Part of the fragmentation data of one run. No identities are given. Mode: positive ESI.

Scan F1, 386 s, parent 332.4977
91.0572:100
105.9055:51
139.8860:95
161.9037:51
238.2250:87
240.2594:85
255.2823:77
282.0876:100
289.1630:59
323.7706:95
330.2401:56

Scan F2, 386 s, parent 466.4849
118.9772:20
212.8991:18
214.8838:24
239.0395:25
241.1052:26
255.2060:33
286.8970:24
307.0150:7
335.1143:18
345.1766:22
345.9941:21
356.0107:27
362.1757:19
374.9571:24
385.2911:100
385.3543:40
386.3066:31
387.0945:24
389.6787:19
391.1098:26
423.1713:31
424.1132:22
425.1875:28
426.1934:26
447.3925:22
450.7870:21

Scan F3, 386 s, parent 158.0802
113.0370:100
141.9552:70

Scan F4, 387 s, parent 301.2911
213.9601:75
229.0312:63
229.1698:25
234.9989:94
244.0710:69
245.0859:83
245.1509:87
246.0895:100
246.9862:90
259.0122:67
285.8598:60

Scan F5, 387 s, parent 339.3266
130.9972:73
134.9991:70
142.9385:73
186.0588:10
218.8660:14
233.9568:62
255.1010:57
256.1923:40
270.9834:100
272.9325:76
279.1543:78
280.8457:49
286.1054:70
287.1632:84
296.1306:48
301.1327:60
301.1465:43
301.1597:90
321.3190:38
337.0974:73
337.2630:43

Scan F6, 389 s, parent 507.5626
111.1157:38
143.1023:37
228.9646:40
251.1624:39
277.9516:39
300.8052:38
311.2896:47
314.9974:69
318.9296:45
344.7952:55
362.8000:72
371.1609:60
406.9758:43
424.1411:35
424.3828:39
424.9733:57
429.3185:100
431.0164:43
431.3262:38
434.2197:43
451.7878:35
452.9940:36
460.0771:44
481.8044:41
487.2224:51
489.3065:40
504.1492:53
504.3726:56

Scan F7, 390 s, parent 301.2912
123.8773:80
156.9492:72
159.1129:78
206.0936:100
257.8892:65
261.9794:54
282.0505:37
299.1065:98

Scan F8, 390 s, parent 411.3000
133.9929:80
135.1192:93
195.1008:60
211.0216:67
229.8931:53
243.9744:53
267.8966:13
327.8719:87
349.9429:32
354.2704:60
355.3011:100
371.2017:73
372.1684:45
380.7429:15
409.2956:85

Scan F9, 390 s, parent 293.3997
127.0958:51
141.1099:54
146.0331:14
157.0440:35
160.1335:100
160.1562:25
161.1297:35
178.1779:35
178.9383:58
232.7894:7
243.9868:30
273.2184:33
273.3203:36
275.3274:5
291.1182:34
291.1759:64

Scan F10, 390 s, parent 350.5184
133.0823:100
207.8885:50
218.1686:61
236.8477:59
248.8941:58
255.0595:65
266.9659:76
283.2917:59
284.8545:30
293.1656:39
306.7218:53
309.3305:42
325.0999:64
333.1461:61

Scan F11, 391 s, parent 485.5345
83.9869:70
161.0011:75
211.1260:73
226.9462:48
232.1132:52
233.9722:50
243.9809:81
249.8779:41
278.9716:56
280.9058:45
314.6803:70
319.1328:53
376.9750:67
396.1591:50
403.8636:56
404.8039:45
407.3289:100
418.9046:48
421.7971:61
428.1139:62
437.2195:53
437.2486:48
441.7538:92
445.1436:42
445.2203:42
466.0684:72
466.3477:55
483.8254:81

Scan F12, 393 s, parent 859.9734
133.9815:65
148.9767:78
168.1016:91
202.9721:64
212.0000:64
282.1411:65
293.1796:67
342.9436:76
355.9507:84
360.9838:96
376.2026:69
417.1430:67
459.0159:100
517.3123:82
527.9795:64
542.9065:89
543.0085:65
595.3320:65
613.3277:69
618.9336:93
635.0766:82
682.8637:80
689.3683:62
718.1621:96
739.2606:93
772.4264:78
774.4351:80
857.5600:67

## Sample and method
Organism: Homo sapiens
Acquired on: maXis
This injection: material: skin swab; clinical group: healthy; method: electrospray ionization (positive), C18 reverse phase, maXis Impact; extract: ethanol-water (1:1)
Study: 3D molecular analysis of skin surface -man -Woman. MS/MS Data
